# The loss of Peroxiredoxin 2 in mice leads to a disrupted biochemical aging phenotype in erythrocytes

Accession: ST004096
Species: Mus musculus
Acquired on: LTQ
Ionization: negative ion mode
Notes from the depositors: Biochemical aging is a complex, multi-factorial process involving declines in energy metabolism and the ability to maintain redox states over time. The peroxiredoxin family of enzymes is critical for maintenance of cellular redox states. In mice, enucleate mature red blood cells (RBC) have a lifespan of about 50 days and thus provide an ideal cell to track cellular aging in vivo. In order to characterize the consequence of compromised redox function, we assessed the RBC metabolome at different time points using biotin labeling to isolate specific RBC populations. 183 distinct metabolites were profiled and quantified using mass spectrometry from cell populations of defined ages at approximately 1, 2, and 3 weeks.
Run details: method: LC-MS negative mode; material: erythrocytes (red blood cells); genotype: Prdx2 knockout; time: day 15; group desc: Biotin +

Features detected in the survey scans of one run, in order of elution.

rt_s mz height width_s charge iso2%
221 328.7 4.6e3 5 - -
221 280.5 3.3e3 8 - -
221 424.2 1.3e3 10 - -
221 503.9 1.3e3 3 - -
222 437.2 1.6e3 3 - -
222 344.9 1.5e3 4 - -
222 262.3 1.5e3 4 - -
222 506.2 1.4e3 4 - -
222 434.4 2.0e3 10 - -
222 291.1 2.0e3 2 - -
222 246.7 1.6e3 4 - -
222 259.1 1.6e3 9 - -
222 369.7 1.4e3 4 - -
223 365.3 3.0e3 2 - -
223 264.3 2.3e3 18 - -
223 440.6 2.5e3 5 - -
223 370.6 1.5e3 2 - -
223 348.5 1.4e3 5 - -
223 414.0 1.4e3 5 - -
223 439.8 1.4e3 8 - -
223 562.2 1.4e3 1 1 -
223 268.7 3.2e3 5 - -
223 372.1 2.1e3 3 - -
223 325.4 1.8e3 6 - -
223 396.5 1.7e3 7 - -
223 258.3 1.5e3 5 - -
224 250.8 5.9e3 15 - -
224 339.4 2.1e3 2 - -
224 331.2 1.9e3 3 - -
224 315.4 1.7e3 5 - -
224 326.7 2.5e3 7 - -
224 309.2 2.0e3 13 - -
224 399.3 1.8e3 3 - -
224 518.5 1.7e3 3 1 -
224 523.9 1.5e3 4 - -
224 484.5 1.4e3 9 - -
225 446.9 2.9e3 3 - -
225 328.2 2.5e3 2 - -
225 448.0 1.8e3 2 - -
225 217.1 2.5e3 22 - -
225 357.3 1.6e3 1 - -
225 373.8 1.6e3 4 - -
226 399.9 2.0e3 5 - -
226 412.0 1.9e3 5 - -
226 502.3 1.8e3 3 - -
226 540.9 1.5e3 3 - -
226 524.5 1.4e3 5 - -
226 576.4 1.4e3 3 - -
226 288.9 1.4e3 5 - -
227 350.6 3.0e3 6 - -
227 316.3 2.5e3 3 - -
227 389.9 2.3e3 2 - -
227 398.5 1.6e3 6 - -
227 501.1 1.3e3 7 - -
227 301.0 7.2e3 3 - -
227 424.7 1.7e3 3 - -
228 273.0 2.7e3 6 - -
228 314.7 2.4e3 4 - -
228 454.2 2.3e3 2 - -
228 485.7 2.1e3 3 - -
228 370.5 1.4e3 5 - -
228 300.3 2.5e3 3 - -
228 590.1 2.0e3 5 1 -
228 362.9 1.7e3 3 - -
228 287.2 1.5e3 7 - -
228 440.4 3.7e3 6 1 -
228 204.1 3.6e3 3 - -
228 100.4 2.6e3 4 - -
228 472.3 1.7e3 8 - -
228 510.3 1.6e3 1 - -
228 618.3 1.5e3 3 - -
229 302.4 2.1e3 7 - -
229 403.0 1.7e3 4 - -
229 350.1 1.4e3 7 - -
229 549.1 1.3e3 5 - -
229 599.2 2.6e3 2 - -
229 310.3 1.8e3 7 - -
229 325.2 1.7e3 6 - -
229 385.7 1.5e3 14 - -
229 502.5 1.5e3 8 - -
229 322.9 1.3e3 4 - -
230 356.6 3.2e3 3 - -
230 400.6 2.5e3 5 - -
230 266.4 2.0e3 3 - -
230 249.2 1.7e3 8 - -
230 539.9 1.6e3 5 - -
230 585.9 1.5e3 7 - -
230 216.2 1.4e3 6 - -
230 374.6 1.4e3 7 - -
230 500.0 2.2e3 3 - -
230 354.9 1.5e3 16 - -
231 280.6 5.4e3 2 - -
231 384.8 2.1e3 5 - -
231 370.7 2.0e3 3 - -
231 388.7 1.8e3 3 - -
231 264.5 1.8e3 4 - -
231 307.2 1.4e3 3 - -
231 456.6 2.5e3 7 - -
231 414.5 1.9e3 4 - -
231 235.1 1.7e3 12 - -
